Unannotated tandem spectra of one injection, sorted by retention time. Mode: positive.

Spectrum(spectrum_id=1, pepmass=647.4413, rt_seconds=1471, mass=[307.264, 309.279, 577.480, 578.484, 647.442], int=[1, 1, 1, 1, 100])

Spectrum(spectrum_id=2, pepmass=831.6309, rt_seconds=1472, mass=[226.951, 831.630], int=[1, 100])

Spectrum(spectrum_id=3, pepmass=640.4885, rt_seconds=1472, mass=[120.002, 309.279, 370.233, 371.236, 640.488], int=[1, 1, 11, 2, 100])

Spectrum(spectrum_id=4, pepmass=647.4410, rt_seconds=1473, mass=[307.264, 309.279, 577.479, 647.441], int=[1, 1, 1, 100])

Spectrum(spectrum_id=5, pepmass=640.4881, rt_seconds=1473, mass=[120.004, 255.232, 309.279, 370.234, 371.238, 640.488], int=[1, 1, 2, 10, 2, 100])

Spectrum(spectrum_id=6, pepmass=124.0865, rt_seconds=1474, mass=[62.929, 64.927, 77.038, 79.054, 82.065, 83.060, 106.065, 107.072, 120.080, 121.088, 121.966, 122.097, 124.087], int=[6, 6, 3, 3, 1, 6, 4, 2, 1, 1, 2, 43, 100])

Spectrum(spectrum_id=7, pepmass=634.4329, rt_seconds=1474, mass=[283.262, 307.264, 309.278, 603.914, 634.433], int=[1, 2, 2, 1, 100])

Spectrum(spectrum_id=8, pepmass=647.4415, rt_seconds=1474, mass=[307.264, 309.279, 647.440], int=[1, 1, 100])

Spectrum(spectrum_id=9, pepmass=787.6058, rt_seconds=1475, mass=[787.553, 787.604, 788.055], int=[2, 100, 3])

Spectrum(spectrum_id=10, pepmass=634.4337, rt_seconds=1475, mass=[283.263, 307.263, 309.279, 603.416, 634.433], int=[1, 2, 2, 1, 100])

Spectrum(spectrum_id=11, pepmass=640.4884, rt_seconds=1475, mass=[120.003, 255.232, 283.262, 309.279, 370.232, 371.234, 640.488], int=[3, 2, 1, 2, 10, 2, 100])

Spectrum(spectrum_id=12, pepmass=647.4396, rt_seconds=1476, mass=[307.263, 309.279, 647.441], int=[1, 2, 100])

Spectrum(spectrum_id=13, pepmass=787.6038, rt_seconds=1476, mass=[787.552, 787.605, 788.057], int=[2, 100, 1])

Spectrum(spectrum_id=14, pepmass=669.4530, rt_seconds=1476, mass=[307.263, 309.279, 634.432, 634.934, 635.439, 669.455], int=[1, 2, 3, 3, 1, 100])

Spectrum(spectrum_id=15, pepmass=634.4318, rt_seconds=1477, mass=[90.977, 226.952, 283.264, 307.264, 309.278, 631.953, 632.443, 634.434], int=[1, 2, 1, 1, 1, 1, 1, 100])

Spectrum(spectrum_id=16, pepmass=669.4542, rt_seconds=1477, mass=[307.264, 309.279, 634.433, 634.936, 669.454], int=[1, 2, 1, 1, 100])

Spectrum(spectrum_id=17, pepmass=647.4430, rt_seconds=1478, mass=[307.263, 309.279, 647.442], int=[1, 1, 100])

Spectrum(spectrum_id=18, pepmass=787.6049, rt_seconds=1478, mass=[669.453, 787.605], int=[1, 100])

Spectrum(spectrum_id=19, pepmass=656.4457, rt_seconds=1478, mass=[309.280, 625.430, 625.930, 653.969, 656.447], int=[2, 3, 2, 1, 100])

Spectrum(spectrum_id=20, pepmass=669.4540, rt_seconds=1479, mass=[307.263, 309.279, 310.282, 669.454], int=[2, 2, 1, 100])

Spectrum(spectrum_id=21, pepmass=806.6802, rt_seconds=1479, mass=[69.070, 79.054, 81.070, 93.070, 95.085, 107.086, 110.060, 121.101, 138.055, 206.117, 669.454, 669.956, 670.458, 806.679], int=[11, 4, 35, 5, 13, 4, 5, 4, 5, 5, 13, 10, 5, 100])

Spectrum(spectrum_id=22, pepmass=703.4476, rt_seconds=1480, mass=[90.977, 226.952, 669.455, 669.957, 670.458, 670.960, 671.461, 701.481, 701.583], int=[2, 3, 100, 83, 35, 11, 3, 4, 3])

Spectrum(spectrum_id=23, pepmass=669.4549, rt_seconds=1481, mass=[307.264, 309.279, 310.283, 669.454], int=[2, 3, 1, 100])

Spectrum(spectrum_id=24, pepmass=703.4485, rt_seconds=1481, mass=[226.951, 669.454, 669.955, 670.457, 670.959, 671.460, 701.580], int=[2, 100, 78, 31, 11, 2, 2])

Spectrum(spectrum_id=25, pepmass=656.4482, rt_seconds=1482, mass=[283.263, 307.263, 309.277, 625.426, 654.465, 656.445], int=[2, 2, 1, 1, 1, 100])

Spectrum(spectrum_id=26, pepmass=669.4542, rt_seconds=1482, mass=[307.264, 308.267, 309.279, 310.283, 669.454], int=[2, 1, 3, 1, 100])

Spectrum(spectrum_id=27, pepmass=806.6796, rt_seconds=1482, mass=[69.070, 79.054, 81.070, 93.070, 95.085, 109.101, 110.060, 121.101, 138.055, 194.118, 206.117, 669.454, 669.956, 806.680], int=[9, 5, 35, 5, 13, 3, 6, 4, 6, 4, 5, 9, 7, 100])

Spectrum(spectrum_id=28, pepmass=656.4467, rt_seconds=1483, mass=[283.263, 307.264, 309.279, 656.446], int=[2, 1, 1, 100])

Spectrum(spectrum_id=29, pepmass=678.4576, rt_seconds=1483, mass=[281.248, 309.277, 647.441, 647.942, 676.485, 678.459], int=[2, 1, 6, 3, 1, 100])

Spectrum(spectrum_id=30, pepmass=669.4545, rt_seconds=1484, mass=[307.264, 308.267, 309.279, 310.283, 669.454], int=[2, 1, 2, 1, 100])

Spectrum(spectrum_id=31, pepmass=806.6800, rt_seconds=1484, mass=[67.054, 69.070, 79.054, 81.070, 93.070, 95.086, 107.086, 109.101, 110.060, 121.101, 138.055, 194.118, 206.118, 806.681], int=[3, 9, 5, 35, 5, 12, 4, 4, 5, 4, 6, 5, 5, 100])

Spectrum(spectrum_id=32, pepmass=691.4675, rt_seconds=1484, mass=[307.263, 309.279, 656.447, 656.946, 691.468], int=[1, 2, 2, 1, 100])

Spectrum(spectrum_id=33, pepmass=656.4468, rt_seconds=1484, mass=[283.264, 307.264, 654.464, 656.446], int=[1, 1, 1, 100])

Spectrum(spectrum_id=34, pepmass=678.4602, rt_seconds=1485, mass=[281.249, 309.278, 647.444, 647.941, 675.984, 676.482, 678.460], int=[1, 1, 3, 2, 2, 1, 100])

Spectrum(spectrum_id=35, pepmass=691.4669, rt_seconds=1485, mass=[307.263, 309.280, 691.467], int=[1, 2, 100])

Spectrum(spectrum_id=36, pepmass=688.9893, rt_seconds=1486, mass=[67.054, 69.070, 81.070, 307.264, 308.266, 309.279, 310.283, 687.464], int=[12, 9, 13, 83, 13, 100, 26, 52])

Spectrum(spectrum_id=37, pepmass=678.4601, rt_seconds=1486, mass=[675.986, 678.459], int=[3, 100])

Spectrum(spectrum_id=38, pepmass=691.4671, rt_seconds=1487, mass=[307.262, 309.278, 691.466], int=[1, 2, 100])

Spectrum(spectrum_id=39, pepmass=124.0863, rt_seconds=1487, mass=[62.928, 64.927, 77.038, 79.054, 83.060, 106.065, 107.072, 120.081, 121.089, 121.966, 122.096, 124.087], int=[6, 8, 2, 3, 6, 4, 2, 1, 2, 2, 47, 100])

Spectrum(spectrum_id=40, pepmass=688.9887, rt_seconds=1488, mass=[81.069, 95.085, 307.263, 308.265, 309.279, 310.282, 687.466], int=[14, 11, 64, 13, 100, 20, 82])

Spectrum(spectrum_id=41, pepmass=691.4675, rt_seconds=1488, mass=[307.263, 309.279, 691.467], int=[1, 2, 100])

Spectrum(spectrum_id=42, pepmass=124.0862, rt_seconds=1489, mass=[62.929, 64.927, 77.038, 79.054, 82.065, 83.060, 105.953, 106.066, 107.073, 120.080, 121.089, 121.967, 122.096, 124.087], int=[6, 6, 2, 4, 2, 5, 1, 4, 2, 1, 2, 1, 47, 100])

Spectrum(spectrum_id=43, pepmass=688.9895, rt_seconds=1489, mass=[81.070, 95.086, 109.102, 307.264, 308.266, 309.279, 310.283, 687.466], int=[7, 12, 5, 47, 14, 65, 19, 100])

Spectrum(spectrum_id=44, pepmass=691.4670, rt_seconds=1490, mass=[307.264, 309.279, 310.283, 691.467], int=[1, 2, 1, 100])

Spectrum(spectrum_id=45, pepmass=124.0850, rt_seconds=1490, mass=[62.929, 64.927, 77.038, 79.054, 82.065, 83.060, 103.955, 105.954, 106.065, 107.072, 121.088, 122.096, 124.087], int=[5, 6, 2, 2, 2, 5, 1, 1, 4, 3, 2, 48, 100])

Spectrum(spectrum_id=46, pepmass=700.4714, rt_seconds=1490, mass=[281.247, 669.456, 697.998, 698.497, 700.473], int=[2, 4, 3, 2, 100])

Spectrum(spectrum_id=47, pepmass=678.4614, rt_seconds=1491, mass=[283.264, 307.263, 309.278, 675.986, 676.487, 678.459], int=[1, 1, 1, 2, 2, 100])

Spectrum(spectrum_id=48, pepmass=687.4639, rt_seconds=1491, mass=[67.054, 69.070, 81.070, 93.070, 95.086, 109.101, 239.107, 255.231, 307.264, 308.266, 309.278, 310.283, 687.465], int=[3, 4, 6, 3, 7, 4, 4, 3, 33, 7, 46, 8, 100])

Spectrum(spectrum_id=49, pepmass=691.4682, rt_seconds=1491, mass=[307.264, 309.280, 310.282, 691.468], int=[2, 3, 1, 100])

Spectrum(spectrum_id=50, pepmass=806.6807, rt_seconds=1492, mass=[67.054, 69.070, 79.054, 81.070, 93.070, 95.086, 107.085, 109.101, 110.060, 121.101, 138.055, 194.118, 206.118, 806.680], int=[3, 8, 5, 32, 4, 12, 3, 3, 5, 4, 5, 4, 3, 100])

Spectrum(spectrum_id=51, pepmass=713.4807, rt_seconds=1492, mass=[307.263, 309.278, 678.459, 678.960, 713.480], int=[2, 2, 3, 1, 100])

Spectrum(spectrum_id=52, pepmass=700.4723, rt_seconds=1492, mass=[309.277, 669.455, 669.955, 697.999, 700.472], int=[2, 2, 2, 3, 100])

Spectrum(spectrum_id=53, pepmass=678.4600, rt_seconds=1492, mass=[283.264, 307.260, 675.982, 676.481, 678.460], int=[2, 2, 3, 2, 100])

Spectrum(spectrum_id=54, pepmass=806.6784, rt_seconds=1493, mass=[67.054, 69.070, 79.054, 81.070, 93.070, 95.085, 107.086, 109.101, 110.060, 121.101, 138.055, 194.118, 206.118, 806.680], int=[3, 11, 6, 40, 5, 16, 4, 4, 6, 4, 7, 6, 6, 100])

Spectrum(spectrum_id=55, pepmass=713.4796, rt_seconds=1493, mass=[307.263, 309.279, 678.461, 713.481], int=[2, 2, 1, 100])

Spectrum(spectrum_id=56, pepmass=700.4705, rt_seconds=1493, mass=[309.280, 669.453, 669.953, 697.997, 698.498, 700.472], int=[1, 2, 2, 2, 1, 100])

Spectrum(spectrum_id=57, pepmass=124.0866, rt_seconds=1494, mass=[62.929, 64.927, 77.038, 79.054, 82.065, 83.060, 106.065, 107.072, 120.081, 121.088, 121.966, 122.096, 124.087], int=[8, 7, 3, 4, 2, 6, 5, 2, 1, 1, 2, 52, 100])

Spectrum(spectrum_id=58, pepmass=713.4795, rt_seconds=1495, mass=[307.263, 308.267, 309.279, 310.282, 713.480], int=[2, 1, 3, 1, 100])

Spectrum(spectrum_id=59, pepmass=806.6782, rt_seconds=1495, mass=[67.054, 69.070, 79.054, 81.070, 93.070, 95.086, 107.086, 109.101, 110.060, 121.101, 138.055, 194.118, 206.117, 806.680], int=[3, 10, 5, 41, 6, 18, 5, 3, 7, 6, 7, 5, 5, 100])

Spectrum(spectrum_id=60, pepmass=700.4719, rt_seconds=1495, mass=[283.263, 307.264, 669.453, 697.999, 698.497, 700.472], int=[2, 1, 1, 2, 2, 100])

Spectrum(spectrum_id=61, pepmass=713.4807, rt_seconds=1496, mass=[95.085, 307.264, 308.267, 309.279, 310.283, 713.480], int=[1, 3, 1, 4, 1, 100])

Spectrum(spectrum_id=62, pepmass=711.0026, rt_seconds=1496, mass=[67.054, 69.070, 81.069, 83.085, 93.070, 95.085, 109.101, 271.151, 307.263, 308.267, 309.279, 310.282, 709.477, 711.000], int=[10, 7, 13, 5, 5, 16, 4, 7, 78, 18, 100, 22, 14, 7])

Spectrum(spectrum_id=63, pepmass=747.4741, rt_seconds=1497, mass=[713.480, 713.982, 714.484, 714.986, 715.486, 745.505], int=[100, 84, 37, 14, 3, 3])

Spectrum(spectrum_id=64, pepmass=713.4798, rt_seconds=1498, mass=[95.085, 307.263, 308.267, 309.279, 310.282, 713.480], int=[1, 4, 1, 4, 1, 100])

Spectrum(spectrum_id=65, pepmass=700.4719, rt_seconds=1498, mass=[90.977, 226.952, 283.263, 307.263, 309.277, 362.927, 697.995, 698.497, 700.472], int=[1, 2, 3, 2, 1, 1, 1, 1, 100])

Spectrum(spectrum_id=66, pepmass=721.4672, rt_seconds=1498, mass=[281.247, 307.263, 309.278, 655.504, 691.467, 691.970, 719.510, 721.468], int=[2, 2, 4, 1, 6, 2, 3, 100])

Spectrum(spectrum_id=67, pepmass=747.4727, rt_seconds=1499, mass=[713.480, 713.982, 714.483, 714.985, 715.485, 745.505], int=[100, 81, 36, 12, 3, 4])

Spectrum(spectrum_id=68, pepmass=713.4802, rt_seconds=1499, mass=[95.085, 307.263, 308.266, 309.279, 310.282, 713.480], int=[1, 3, 1, 4, 1, 100])

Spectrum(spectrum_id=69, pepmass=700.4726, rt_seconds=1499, mass=[90.977, 226.951, 283.263, 284.267, 307.263, 309.281, 362.927, 697.995, 698.500, 700.472], int=[1, 2, 3, 1, 2, 1, 1, 2, 1, 100])

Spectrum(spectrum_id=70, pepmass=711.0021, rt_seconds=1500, mass=[67.054, 69.070, 81.069, 93.070, 95.086, 307.263, 308.267, 309.278, 310.282, 577.477, 708.465, 708.961, 709.476, 710.992], int=[7, 6, 13, 4, 10, 77, 21, 100, 18, 9, 5, 5, 56, 10])

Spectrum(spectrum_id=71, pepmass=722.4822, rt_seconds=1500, mass=[281.246, 309.278, 691.465, 691.970, 692.466, 720.009, 720.512, 722.482], int=[2, 2, 6, 5, 1, 2, 2, 100])

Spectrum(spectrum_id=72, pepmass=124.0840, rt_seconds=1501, mass=[62.929, 64.927, 77.038, 79.054, 82.065, 83.060, 105.044, 106.065, 107.072, 121.088, 121.966, 122.096, 124.087], int=[6, 7, 3, 3, 1, 7, 1, 3, 2, 2, 2, 45, 100])

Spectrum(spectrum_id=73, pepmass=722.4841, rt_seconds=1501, mass=[281.247, 309.278, 691.464, 691.968, 720.006, 720.504, 722.483], int=[2, 2, 6, 4, 2, 1, 100])

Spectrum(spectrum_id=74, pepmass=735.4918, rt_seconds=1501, mass=[309.277, 700.472, 700.972, 701.476, 701.975, 735.492], int=[2, 8, 5, 3, 1, 100])

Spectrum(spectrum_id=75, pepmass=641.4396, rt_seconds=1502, mass=[283.263, 577.480, 639.450, 639.558, 641.441], int=[2, 8, 2, 2, 100])

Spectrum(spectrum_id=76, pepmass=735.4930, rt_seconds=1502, mass=[307.264, 308.267, 309.279, 310.282, 700.472, 700.975, 701.477, 733.505, 735.492], int=[2, 1, 3, 1, 2, 2, 1, 1, 100])

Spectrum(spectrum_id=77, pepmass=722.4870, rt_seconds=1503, mass=[281.247, 309.278, 655.499, 691.466, 691.968, 692.469, 720.006, 720.509, 722.483], int=[2, 2, 1, 3, 2, 1, 2, 2, 100])

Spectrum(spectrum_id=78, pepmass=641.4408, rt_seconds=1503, mass=[577.477, 639.551, 641.441], int=[7, 3, 100])

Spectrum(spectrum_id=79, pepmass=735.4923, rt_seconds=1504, mass=[307.264, 308.267, 309.279, 310.282, 733.517, 735.493], int=[2, 1, 4, 1, 1, 100])

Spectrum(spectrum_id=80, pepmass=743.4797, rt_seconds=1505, mass=[90.977, 265.963, 307.263, 309.278, 709.979, 713.478, 713.984, 741.521, 743.480], int=[3, 2, 3, 3, 3, 13, 3, 6, 100])

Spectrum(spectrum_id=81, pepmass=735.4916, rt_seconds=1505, mass=[81.069, 95.086, 307.263, 308.266, 309.279, 310.282, 735.493], int=[1, 1, 3, 1, 4, 1, 100])

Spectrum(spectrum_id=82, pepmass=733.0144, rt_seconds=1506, mass=[67.054, 69.069, 81.069, 83.085, 95.086, 109.101, 271.150, 307.263, 308.267, 309.279, 310.282, 393.208, 731.485, 733.018], int=[10, 8, 15, 4, 11, 6, 4, 89, 21, 100, 24, 4, 8, 14])

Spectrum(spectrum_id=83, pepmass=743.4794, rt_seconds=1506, mass=[226.950, 265.962, 309.279, 713.481, 713.984, 741.519, 743.480], int=[3, 2, 4, 7, 3, 5, 100])

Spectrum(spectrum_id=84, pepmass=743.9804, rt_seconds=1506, mass=[226.951, 265.963, 309.278, 713.481, 713.983, 741.518, 742.025, 743.983], int=[2, 2, 2, 15, 9, 4, 4, 100])

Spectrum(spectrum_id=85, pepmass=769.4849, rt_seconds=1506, mass=[90.976, 226.952, 362.926, 430.914, 735.493, 735.995, 736.497, 736.999, 737.497], int=[3, 5, 4, 3, 100, 86, 41, 15, 4])

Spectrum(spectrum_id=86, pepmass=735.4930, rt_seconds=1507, mass=[81.070, 307.263, 308.267, 309.279, 310.282, 735.493], int=[1, 4, 1, 5, 1, 100])

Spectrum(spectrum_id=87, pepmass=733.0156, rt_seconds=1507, mass=[67.054, 69.070, 81.069, 95.086, 109.101, 307.264, 308.267, 309.279, 310.282, 311.286, 730.472, 730.973, 731.490, 733.016], int=[8, 5, 11, 12, 4, 77, 17, 100, 22, 3, 4, 4, 12, 11])

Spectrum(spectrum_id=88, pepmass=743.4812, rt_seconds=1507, mass=[90.977, 226.952, 265.961, 309.278, 713.479, 713.983, 741.523, 743.482], int=[1, 1, 2, 3, 7, 2, 4, 100])

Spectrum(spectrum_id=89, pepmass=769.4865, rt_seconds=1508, mass=[90.977, 226.952, 362.926, 430.913, 735.493, 735.994, 736.496, 737.000, 737.500], int=[3, 5, 3, 2, 100, 85, 44, 13, 3])

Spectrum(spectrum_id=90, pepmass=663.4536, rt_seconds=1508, mass=[256.963, 663.455], int=[2, 100])

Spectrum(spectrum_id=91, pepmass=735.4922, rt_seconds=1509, mass=[95.085, 307.263, 308.267, 309.279, 310.283, 735.493], int=[1, 4, 1, 5, 1, 100])

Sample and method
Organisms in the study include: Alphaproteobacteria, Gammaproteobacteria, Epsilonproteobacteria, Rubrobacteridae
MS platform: maXis
Preparation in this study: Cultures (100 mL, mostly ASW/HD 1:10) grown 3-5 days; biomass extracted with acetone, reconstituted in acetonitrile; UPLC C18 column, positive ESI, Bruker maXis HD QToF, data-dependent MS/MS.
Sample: material: bacterial cells; extract: acetone extract of biomass; method: C18 reversed phase, positive ESI, maXis QToF
Study: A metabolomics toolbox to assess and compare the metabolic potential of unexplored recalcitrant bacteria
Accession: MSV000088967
